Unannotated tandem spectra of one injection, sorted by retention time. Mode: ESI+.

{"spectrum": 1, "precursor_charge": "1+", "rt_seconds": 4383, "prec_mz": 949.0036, "ions": [[549.674,17],[551.607,26],[563.607,23],[565.629,14],[577.701,14],[647.709,100],[649.724,85],[661.714,30],[663.778,23],[675.754,86],[677.785,51],[689.748,23],[931.116,19],[932.020,21]]}

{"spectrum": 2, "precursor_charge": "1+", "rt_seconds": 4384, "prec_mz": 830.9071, "ions": [[184.056,13],[562.630,6],[574.715,6],[689.753,14],[732.945,22],[771.045,6],[772.972,17],[774.944,7],[789.024,7],[794.956,8],[795.995,32],[799.031,5],[812.968,100],[813.997,64]]}

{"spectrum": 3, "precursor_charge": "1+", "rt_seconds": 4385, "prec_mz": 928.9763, "ions": [[605.782,4],[627.658,5],[629.757,5],[869.125,8],[871.108,6],[872.192,4],[873.100,11],[883.140,5],[893.168,7],[894.057,19],[897.095,6],[910.177,15],[911.181,100],[912.083,79]]}

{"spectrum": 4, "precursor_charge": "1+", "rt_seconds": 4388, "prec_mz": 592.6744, "ions": [[310.311,1],[592.675,100]]}

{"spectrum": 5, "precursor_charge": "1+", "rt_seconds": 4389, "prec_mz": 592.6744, "ions": [[592.285,35],[592.891,100]]}

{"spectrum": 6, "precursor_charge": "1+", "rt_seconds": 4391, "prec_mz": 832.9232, "ions": [[342.366,6],[355.108,8],[520.723,10],[576.845,8],[590.868,10],[735.039,7],[796.956,7],[798.111,15],[814.330,12],[815.074,86],[816.027,100]]}

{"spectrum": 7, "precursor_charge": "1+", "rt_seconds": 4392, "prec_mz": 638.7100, "ions": [[619.956,34],[620.915,3],[638.709,100]]}

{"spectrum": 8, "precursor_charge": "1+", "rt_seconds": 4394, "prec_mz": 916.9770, "ions": [[592.741,3],[843.157,4],[864.087,12],[881.287,7],[882.105,100],[883.038,3],[898.147,5],[899.161,33],[900.107,24]]}

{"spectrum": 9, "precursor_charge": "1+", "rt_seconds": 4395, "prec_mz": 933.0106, "ions": [[577.617,19],[603.597,10],[605.766,49],[631.658,15],[633.705,45],[659.741,22],[661.791,12],[687.698,11],[880.196,18],[896.943,7],[898.113,58],[914.311,13],[915.149,60],[916.152,100]]}

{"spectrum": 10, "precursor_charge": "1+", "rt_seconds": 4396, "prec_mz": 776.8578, "ions": [[97.101,1],[111.117,1],[184.073,4],[216.231,1],[254.283,1],[268.300,3],[272.294,12],[282.315,3],[296.331,6],[300.326,25],[328.357,1],[356.388,3],[758.849,4],[776.858,100]]}

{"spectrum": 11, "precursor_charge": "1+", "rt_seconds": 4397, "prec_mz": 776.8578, "ions": [[272.282,11],[282.355,3],[296.352,4],[300.319,28],[392.287,7],[409.347,6],[758.931,45],[759.933,100]]}

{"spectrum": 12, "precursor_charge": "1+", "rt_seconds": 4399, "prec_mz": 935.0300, "ions": [[633.704,3],[635.745,4],[661.749,6],[899.086,10],[900.091,10],[916.266,6],[917.128,100],[918.087,7]]}

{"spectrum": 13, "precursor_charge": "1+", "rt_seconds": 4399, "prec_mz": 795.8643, "ions": [[132.138,16],[352.393,13],[646.721,6],[664.731,100]]}

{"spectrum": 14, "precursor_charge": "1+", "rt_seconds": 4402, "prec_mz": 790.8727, "ions": [[184.057,7],[300.356,8],[534.731,12],[535.738,3],[592.803,32],[605.627,27],[745.048,3],[756.014,4],[772.109,4],[773.007,41],[773.978,100]]}

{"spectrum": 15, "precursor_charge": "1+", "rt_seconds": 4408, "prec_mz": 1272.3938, "ions": [[352.393,7],[353.396,3],[608.669,97],[609.673,86],[636.700,19],[637.704,20],[664.732,91],[665.735,100]]}

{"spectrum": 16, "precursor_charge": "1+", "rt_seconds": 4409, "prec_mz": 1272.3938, "ions": [[352.393,5],[608.669,94],[636.700,17],[664.732,100]]}

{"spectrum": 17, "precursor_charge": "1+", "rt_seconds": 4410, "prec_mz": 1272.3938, "ions": [[608.766,81],[636.799,15],[664.829,100]]}

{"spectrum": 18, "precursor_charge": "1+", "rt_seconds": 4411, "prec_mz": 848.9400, "ions": [[534.597,2],[535.600,4],[536.604,2],[590.660,3],[591.663,8],[592.667,3],[595.657,1],[829.929,6],[830.934,3],[847.245,1],[847.395,1],[848.942,100]]}

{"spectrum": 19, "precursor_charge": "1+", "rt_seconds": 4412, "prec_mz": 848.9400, "ions": [[534.863,9],[535.866,15],[590.928,14],[591.940,36],[830.306,100],[831.294,6]]}

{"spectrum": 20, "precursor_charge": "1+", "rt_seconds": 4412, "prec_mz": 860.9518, "ions": [[577.697,3],[650.931,8],[800.792,3],[802.979,3],[826.055,3],[842.045,6],[843.090,38],[844.024,100]]}

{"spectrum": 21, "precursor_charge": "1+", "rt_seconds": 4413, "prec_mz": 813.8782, "ions": [[184.084,19],[505.610,9],[547.641,10],[561.715,10],[603.872,10],[617.766,10],[631.835,10],[645.896,10],[673.933,11],[687.918,11],[715.932,12],[730.009,12],[757.972,15],[795.966,100]]}

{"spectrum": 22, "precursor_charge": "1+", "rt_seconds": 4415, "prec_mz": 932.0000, "ions": [[872.020,3],[879.162,4],[896.167,4],[897.210,26],[913.154,6],[914.146,34],[915.124,100]]}

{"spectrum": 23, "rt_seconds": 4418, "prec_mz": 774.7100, "ions": [[184.073,100],[434.473,4],[435.474,5],[492.547,5]]}

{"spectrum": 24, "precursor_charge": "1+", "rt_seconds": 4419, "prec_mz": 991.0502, "ions": [[91.027,43],[95.086,52],[97.101,55],[109.101,100],[121.103,45],[123.116,51],[227.012,43],[235.278,39],[506.223,42],[644.871,46],[648.112,37],[862.806,40],[881.186,44],[972.987,88]]}

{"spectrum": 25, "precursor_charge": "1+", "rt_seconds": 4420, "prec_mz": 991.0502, "ions": [[577.680,15],[579.604,72],[605.703,24],[663.839,10],[689.749,100],[690.814,9],[691.774,33],[692.793,10],[717.843,54],[719.883,7],[926.134,7],[938.193,8],[973.074,45],[974.116,27]]}

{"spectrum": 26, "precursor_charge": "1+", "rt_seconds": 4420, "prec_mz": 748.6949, "ions": [[184.073,100],[185.076,4],[300.325,3],[385.274,5]]}

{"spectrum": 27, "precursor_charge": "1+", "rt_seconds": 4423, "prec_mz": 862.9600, "ions": [[124.112,42],[171.112,100],[184.073,79],[203.140,24],[247.228,20],[274.118,19],[282.315,42],[304.202,18],[311.294,26],[357.790,19],[732.805,24],[821.459,24],[843.938,24],[844.936,64]]}

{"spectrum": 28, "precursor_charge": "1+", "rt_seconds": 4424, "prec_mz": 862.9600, "ions": [[356.380,6],[372.418,5],[534.638,4],[563.719,4],[591.700,3],[844.214,22],[845.146,40],[846.022,100]]}

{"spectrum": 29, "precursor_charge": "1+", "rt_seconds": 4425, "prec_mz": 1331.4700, "ions": [[352.393,3],[353.397,4],[664.732,32],[665.736,100],[666.739,96],[667.743,31]]}

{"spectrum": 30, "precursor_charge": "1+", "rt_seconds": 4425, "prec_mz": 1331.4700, "ions": [[664.935,34],[665.905,100],[666.861,98],[667.863,35]]}

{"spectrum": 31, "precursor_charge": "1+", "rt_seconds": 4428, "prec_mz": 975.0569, "ions": [[675.797,5],[689.832,3],[900.187,3],[912.138,3],[915.145,4],[916.110,3],[919.144,4],[920.085,6],[922.051,18],[939.358,7],[940.144,74],[956.411,16],[957.231,51],[958.157,100]]}

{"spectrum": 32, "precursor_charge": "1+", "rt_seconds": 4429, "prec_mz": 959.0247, "ions": [[885.172,4],[906.108,12],[923.135,5],[924.151,100],[940.135,4],[941.151,16],[942.118,31]]}

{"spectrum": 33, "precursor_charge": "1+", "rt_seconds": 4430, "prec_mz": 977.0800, "ions": [[921.981,3],[941.226,11],[942.208,10],[958.368,5],[959.232,100],[960.152,8]]}

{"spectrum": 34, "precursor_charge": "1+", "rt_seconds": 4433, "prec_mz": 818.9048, "ions": [[356.426,8],[562.737,7],[590.763,3],[772.914,4],[800.433,5],[801.091,34],[802.009,100]]}

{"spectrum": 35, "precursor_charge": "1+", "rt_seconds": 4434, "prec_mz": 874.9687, "ions": [[562.828,14],[575.601,10],[590.752,10],[618.925,12],[856.293,7],[857.144,72],[858.086,100]]}

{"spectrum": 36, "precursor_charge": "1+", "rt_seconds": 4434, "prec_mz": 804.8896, "ions": [[184.073,2],[272.295,4],[282.315,4],[296.331,10],[300.326,42],[301.329,4],[328.357,2],[356.389,2],[786.879,4],[787.881,1],[804.889,100]]}

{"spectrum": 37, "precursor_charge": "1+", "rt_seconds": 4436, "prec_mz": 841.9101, "ions": [[519.666,10],[561.798,8],[589.697,10],[603.803,8],[631.902,9],[645.832,11],[673.868,9],[687.924,10],[715.880,9],[729.930,9],[758.078,12],[823.450,8],[824.067,100],[824.993,8]]}

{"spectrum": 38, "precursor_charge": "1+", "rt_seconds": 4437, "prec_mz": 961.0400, "ions": [[605.722,5],[633.766,4],[661.744,5],[687.826,4],[908.114,11],[926.094,100],[942.242,3],[943.348,21],[944.127,74]]}

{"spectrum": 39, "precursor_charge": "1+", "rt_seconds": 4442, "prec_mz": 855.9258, "ions": [[519.548,9],[617.853,9],[631.810,11],[659.936,9],[673.917,11],[687.987,10],[701.931,9],[715.896,12],[729.985,10],[758.007,12],[772.038,14],[785.980,9],[800.044,12],[838.065,100]]}

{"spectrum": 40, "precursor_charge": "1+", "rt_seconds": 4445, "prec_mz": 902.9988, "ions": [[547.662,4],[603.640,20],[650.913,7],[868.070,8],[884.237,11],[885.230,41],[886.058,100]]}

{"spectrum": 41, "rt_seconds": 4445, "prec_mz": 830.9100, "ions": [[111.117,2],[123.117,2],[184.073,60],[812.874,2],[830.911,100]]}

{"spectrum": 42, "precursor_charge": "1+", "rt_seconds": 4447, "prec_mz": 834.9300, "ions": [[125.000,9],[184.073,100],[200.077,6],[268.300,22],[338.382,8],[356.389,18],[576.648,7],[579.642,6],[620.688,11],[621.691,7],[726.650,6],[736.768,19],[737.762,8],[816.917,10]]}

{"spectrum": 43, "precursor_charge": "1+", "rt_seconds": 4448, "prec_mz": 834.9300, "ions": [[355.176,20],[356.275,38],[357.303,13],[535.604,12],[638.869,12],[680.916,73],[745.016,11],[774.971,11],[776.763,13],[789.155,11],[815.932,17],[817.043,96],[817.949,100],[818.626,11]]}

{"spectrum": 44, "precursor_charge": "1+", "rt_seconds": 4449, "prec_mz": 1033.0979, "ions": [[731.867,10],[732.833,10],[945.106,14],[968.349,14],[970.230,10],[972.977,13],[975.148,10],[977.158,16],[980.253,17],[984.014,21],[998.380,37],[999.914,46],[1015.101,100],[1016.036,50]]}

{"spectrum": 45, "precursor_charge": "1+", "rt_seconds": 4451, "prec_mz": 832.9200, "ions": [[184.131,3],[272.173,4],[355.067,11],[356.331,9],[548.728,4],[566.759,4],[576.898,5],[691.823,5],[774.973,3],[787.084,6],[797.961,4],[814.976,53],[816.005,100],[816.937,4]]}

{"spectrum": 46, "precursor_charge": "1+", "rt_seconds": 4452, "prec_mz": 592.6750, "ions": [[592.016,26],[592.840,100]]}

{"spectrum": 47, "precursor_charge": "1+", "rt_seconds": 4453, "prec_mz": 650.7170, "ions": [[328.396,100],[356.425,25],[370.454,5],[632.767,3]]}

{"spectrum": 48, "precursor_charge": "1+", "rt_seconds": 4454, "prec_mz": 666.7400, "ions": [[648.031,100],[648.990,6]]}

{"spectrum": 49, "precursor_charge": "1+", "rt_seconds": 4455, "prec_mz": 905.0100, "ions": [[576.675,3],[577.686,6],[603.560,12],[604.687,6],[605.674,24],[886.475,13],[887.453,61],[888.111,100]]}

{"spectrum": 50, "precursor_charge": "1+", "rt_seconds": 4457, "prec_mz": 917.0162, "ions": [[341.401,3],[592.822,3],[594.810,4],[617.775,5],[619.699,3],[632.763,6],[819.104,4],[857.058,5],[859.078,3],[863.993,3],[881.130,7],[882.098,25],[899.036,80],[900.084,100]]}

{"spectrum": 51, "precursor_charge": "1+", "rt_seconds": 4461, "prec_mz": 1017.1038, "ions": [[110.030,29],[184.076,47],[195.791,32],[217.121,100],[395.728,29],[434.430,31],[558.985,29],[635.671,29],[693.965,31],[855.505,30],[861.132,33],[863.542,30],[904.692,29],[999.083,98]]}

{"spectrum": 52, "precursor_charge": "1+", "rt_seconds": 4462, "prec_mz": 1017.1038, "ions": [[603.678,9],[605.686,8],[661.770,13],[688.101,7],[689.861,10],[715.702,12],[717.800,18],[920.076,8],[956.903,14],[959.169,8],[964.159,31],[982.228,70],[999.147,95],[1000.200,100]]}

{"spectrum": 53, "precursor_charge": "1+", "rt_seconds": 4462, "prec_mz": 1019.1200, "ions": [[95.086,46],[106.888,48],[109.006,35],[165.920,35],[245.238,37],[261.859,40],[318.307,39],[454.141,39],[513.691,40],[541.378,40],[605.544,100],[664.731,69],[719.691,73],[1001.068,69]]}

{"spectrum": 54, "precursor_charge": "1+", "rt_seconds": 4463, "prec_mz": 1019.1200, "ions": [[577.609,8],[605.644,76],[620.921,5],[633.746,7],[689.745,8],[691.856,11],[717.815,66],[719.887,50],[745.885,19],[964.035,11],[983.215,12],[984.271,10],[1001.198,100],[1002.145,16]]}

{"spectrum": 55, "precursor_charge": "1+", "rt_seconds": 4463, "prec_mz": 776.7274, "ions": [[97.101,4],[184.073,100],[268.300,5],[272.294,14],[282.316,8],[296.330,9],[300.325,33],[356.386,4],[385.272,21],[392.290,5],[520.578,6],[730.777,11],[758.839,6],[776.729,11]]}

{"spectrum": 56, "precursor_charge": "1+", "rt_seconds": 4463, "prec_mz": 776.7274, "ions": [[184.022,15],[300.375,9],[369.370,67],[385.314,30],[390.398,14],[392.310,69],[520.751,9],[591.729,17],[716.796,10],[718.865,8],[731.035,18],[758.036,11],[758.887,74],[759.859,100]]}

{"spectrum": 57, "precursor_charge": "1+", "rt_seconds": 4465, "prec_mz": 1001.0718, "ions": [[538.756,6],[676.902,9],[927.256,13],[941.355,5],[943.239,6],[945.240,3],[948.301,11],[965.276,13],[966.246,100],[983.197,50],[984.197,28]]}

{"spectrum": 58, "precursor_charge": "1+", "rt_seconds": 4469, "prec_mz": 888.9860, "ions": [[300.349,4],[576.787,8],[577.833,4],[590.869,4],[594.823,3],[604.779,3],[829.901,3],[854.082,5],[871.065,56],[872.068,100],[872.733,5]]}

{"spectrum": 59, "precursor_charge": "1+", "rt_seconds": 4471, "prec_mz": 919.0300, "ions": [[227.258,4],[562.750,6],[563.741,10],[564.888,4],[565.848,8],[591.715,6],[667.569,6],[822.047,4],[859.126,12],[883.275,5],[884.146,9],[900.380,15],[901.244,80],[902.111,100]]}

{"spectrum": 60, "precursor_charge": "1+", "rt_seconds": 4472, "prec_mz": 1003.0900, "ions": [[539.751,5],[891.226,8],[898.348,5],[929.156,9],[943.078,10],[945.273,4],[947.148,7],[950.264,18],[956.202,4],[957.138,5],[967.351,6],[968.299,79],[985.185,36],[986.176,100]]}

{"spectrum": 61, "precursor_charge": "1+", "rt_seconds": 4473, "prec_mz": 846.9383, "ions": [[184.034,12],[356.400,13],[534.735,14],[590.775,32],[591.759,10],[829.060,90],[830.080,100]]}

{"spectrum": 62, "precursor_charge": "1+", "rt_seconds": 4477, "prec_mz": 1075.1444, "ions": [[605.774,8],[998.123,21],[1004.318,12],[1010.246,12],[1012.220,10],[1015.098,8],[1015.972,8],[1019.301,19],[1022.314,10],[1028.068,97],[1033.350,9],[1040.364,25],[1057.190,100],[1058.090,35]]}

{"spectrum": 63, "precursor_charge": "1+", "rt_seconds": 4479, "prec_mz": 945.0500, "ions": [[650.968,4],[676.887,4],[884.921,3],[910.165,3],[926.972,39],[928.108,100]]}

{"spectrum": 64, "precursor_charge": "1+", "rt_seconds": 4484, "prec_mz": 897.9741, "ions": [[603.813,10],[631.850,12],[701.826,10],[715.945,10],[729.981,9],[757.950,10],[771.964,10],[785.942,11],[800.011,11],[814.030,10],[842.123,11],[871.104,20],[880.098,100],[880.978,12]]}

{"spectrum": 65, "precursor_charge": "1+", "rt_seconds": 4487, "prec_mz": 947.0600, "ions": [[884.187,3],[886.988,5],[928.608,18],[929.388,47],[930.184,100]]}

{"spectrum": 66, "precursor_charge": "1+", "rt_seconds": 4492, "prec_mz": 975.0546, "ions": [[940.063,5],[957.026,9],[958.169,100]]}

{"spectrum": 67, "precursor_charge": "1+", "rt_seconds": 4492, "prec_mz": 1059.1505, "ions": [[94.042,22],[184.072,30],[184.100,23],[189.092,24],[217.122,100],[282.320,31],[353.323,21],[492.925,25],[581.314,29],[622.347,24],[750.987,22],[841.362,26],[914.118,21],[1041.140,57]]}

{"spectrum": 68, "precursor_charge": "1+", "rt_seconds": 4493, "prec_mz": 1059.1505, "ions": [[606.879,6],[787.961,7],[803.919,5],[806.745,6],[874.395,5],[996.168,7],[998.950,12],[1003.089,7],[1006.147,20],[1013.262,8],[1023.404,5],[1024.364,62],[1041.212,100],[1042.280,91]]}

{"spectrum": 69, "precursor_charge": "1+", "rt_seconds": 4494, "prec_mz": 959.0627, "ions": [[659.721,4],[898.328,3],[899.165,3],[923.106,9],[924.119,30],[925.148,4],[927.198,4],[940.164,12],[941.193,66],[942.140,100],[942.834,3]]}

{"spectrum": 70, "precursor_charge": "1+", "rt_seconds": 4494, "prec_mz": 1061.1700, "ions": [[97.101,84],[109.101,100],[110.961,73],[193.972,77],[216.848,73],[220.982,74],[289.796,72],[502.759,70],[606.465,79],[728.227,76],[778.328,71],[820.867,76],[875.283,76],[893.775,70]]}

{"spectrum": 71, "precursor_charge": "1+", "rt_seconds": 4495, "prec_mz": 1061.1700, "ions": [[1006.150,5],[1025.283,9],[1026.274,6],[1043.238,100],[1044.159,7]]}

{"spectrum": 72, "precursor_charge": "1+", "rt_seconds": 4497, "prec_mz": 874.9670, "ions": [[184.063,6],[562.773,10],[563.789,4],[575.702,6],[590.846,8],[601.715,6],[618.811,6],[689.764,4],[839.859,5],[856.485,7],[857.171,56],[858.095,100]]}

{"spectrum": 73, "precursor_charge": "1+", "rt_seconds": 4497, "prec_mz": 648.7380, "ions": [[647.727,18],[648.357,1],[648.405,1],[648.458,1],[648.505,1],[648.554,1],[648.738,100],[648.956,1],[649.003,1]]}

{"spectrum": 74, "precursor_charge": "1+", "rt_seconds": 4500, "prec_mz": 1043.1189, "ions": [[538.676,3],[687.772,7],[715.892,7],[718.900,4],[969.360,9],[985.182,4],[990.241,13],[1007.238,6],[1008.270,100],[1009.123,5],[1025.222,48],[1026.325,35]]}

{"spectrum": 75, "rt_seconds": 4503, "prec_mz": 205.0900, "ions": [[109.044,26],[121.076,37],[123.086,12],[128.084,3],[135.143,42],[145.080,24],[146.068,11],[147.917,3],[149.077,100],[187.169,86],[188.082,16]]}

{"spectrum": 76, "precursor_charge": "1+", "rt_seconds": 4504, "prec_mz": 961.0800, "ions": [[605.734,5],[633.761,6],[661.848,5],[687.827,4],[901.038,6],[925.173,5],[925.993,17],[943.069,39],[944.073,100],[944.969,6]]}

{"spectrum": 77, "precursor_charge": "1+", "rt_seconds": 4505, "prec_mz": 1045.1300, "ions": [[106.894,55],[123.117,64],[184.073,100],[185.199,47],[216.950,45],[324.967,66],[368.429,69],[386.357,62],[440.503,49],[548.919,55],[571.823,49],[892.825,52],[977.599,58],[1039.499,48]]}

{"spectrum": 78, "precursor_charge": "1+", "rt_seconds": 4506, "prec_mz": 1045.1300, "ions": [[689.988,4],[806.972,4],[952.172,5],[971.303,9],[985.329,8],[986.101,4],[989.206,4],[992.336,13],[1009.039,5],[1010.336,83],[1027.229,34],[1028.300,100]]}

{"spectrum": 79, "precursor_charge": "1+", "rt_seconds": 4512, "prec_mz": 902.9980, "ions": [[590.821,17],[591.841,6],[603.776,7],[646.875,9],[884.543,5],[885.300,54],[886.198,100]]}

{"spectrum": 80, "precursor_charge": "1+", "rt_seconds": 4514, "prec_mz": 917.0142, "ions": [[111.117,6],[181.129,3],[184.073,4],[197.804,3],[229.966,3],[294.745,4],[450.765,4],[594.655,4],[616.199,3],[671.877,3],[752.399,5],[885.889,3],[898.995,8],[917.018,100]]}

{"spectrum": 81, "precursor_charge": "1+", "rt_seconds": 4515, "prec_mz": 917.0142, "ions": [[576.938,3],[594.806,6],[632.797,4],[871.177,3],[881.121,7],[882.043,8],[898.164,9],[899.105,45],[900.045,100],[900.809,4]]}

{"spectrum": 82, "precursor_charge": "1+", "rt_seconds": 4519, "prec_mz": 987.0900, "ions": [[927.150,4],[927.982,4],[929.190,3],[952.125,5],[968.291,14],[969.283,45],[970.206,100]]}

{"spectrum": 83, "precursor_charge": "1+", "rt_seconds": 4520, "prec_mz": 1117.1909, "ions": [[653.857,13],[864.602,25],[1033.731,12],[1034.458,14],[1057.099,16],[1059.826,19],[1061.097,21],[1071.235,16],[1072.491,22],[1082.154,12],[1083.536,17],[1085.327,14],[1090.263,18],[1099.315,100]]}

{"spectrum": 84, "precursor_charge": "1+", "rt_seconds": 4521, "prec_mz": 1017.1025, "ions": [[184.073,100],[204.072,82],[216.273,67],[259.204,92],[268.027,70],[278.114,70],[385.005,81],[396.856,75],[538.194,86],[688.009,78],[802.032,79],[1012.593,85]]}

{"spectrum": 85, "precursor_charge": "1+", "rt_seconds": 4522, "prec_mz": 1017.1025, "ions": [[982.318,4],[999.129,9],[1000.234,100]]}

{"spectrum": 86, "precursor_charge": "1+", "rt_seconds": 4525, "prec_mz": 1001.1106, "ions": [[255.290,6],[922.503,5],[927.232,7],[927.854,6],[940.316,7],[940.994,7],[945.454,5],[948.229,8],[955.109,5],[957.198,9],[965.458,18],[966.252,25],[983.213,100],[984.213,54]]}

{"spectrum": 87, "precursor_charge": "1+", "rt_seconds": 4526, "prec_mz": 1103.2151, "ions": [[886.032,9],[890.741,10],[919.981,18],[937.306,8],[953.579,8],[1018.885,12],[1043.136,21],[1044.216,25],[1047.224,24],[1048.283,23],[1067.512,9],[1085.368,100],[1086.409,18],[1095.120,10]]}

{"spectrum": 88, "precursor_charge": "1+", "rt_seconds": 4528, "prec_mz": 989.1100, "ions": [[689.869,3],[715.738,3],[929.019,6],[970.620,17],[971.424,44],[972.285,100]]}

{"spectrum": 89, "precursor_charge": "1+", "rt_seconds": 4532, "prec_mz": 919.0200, "ions": [[536.785,4],[678.864,4],[829.333,7],[830.927,5],[858.900,5],[859.767,5],[860.940,7],[873.272,4],[882.850,4],[883.997,10],[900.338,19],[901.079,44],[902.105,100],[902.826,4]]}

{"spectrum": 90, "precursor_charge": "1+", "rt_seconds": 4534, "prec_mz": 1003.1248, "ions": [[109.101,21],[115.025,15],[175.148,16],[176.967,16],[184.073,100],[266.741,14],[280.922,15],[347.670,14],[361.246,15],[514.951,14],[540.644,16],[547.910,15],[625.126,14],[905.950,22]]}

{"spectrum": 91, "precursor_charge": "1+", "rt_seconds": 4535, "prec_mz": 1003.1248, "ions": [[537.693,7],[882.942,9],[943.069,15],[944.187,7],[944.995,7],[945.664,11],[959.957,10],[967.325,15],[968.259,15],[970.823,8],[982.001,8],[985.220,100],[986.164,99],[986.804,10]]}

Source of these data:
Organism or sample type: Homo sapiens
Instrument: LTQ Orbitrap Velos
Method: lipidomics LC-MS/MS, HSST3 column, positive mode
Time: 48 h
Material: primary lung fibroblasts
Treatment: mock infection (control)
Project: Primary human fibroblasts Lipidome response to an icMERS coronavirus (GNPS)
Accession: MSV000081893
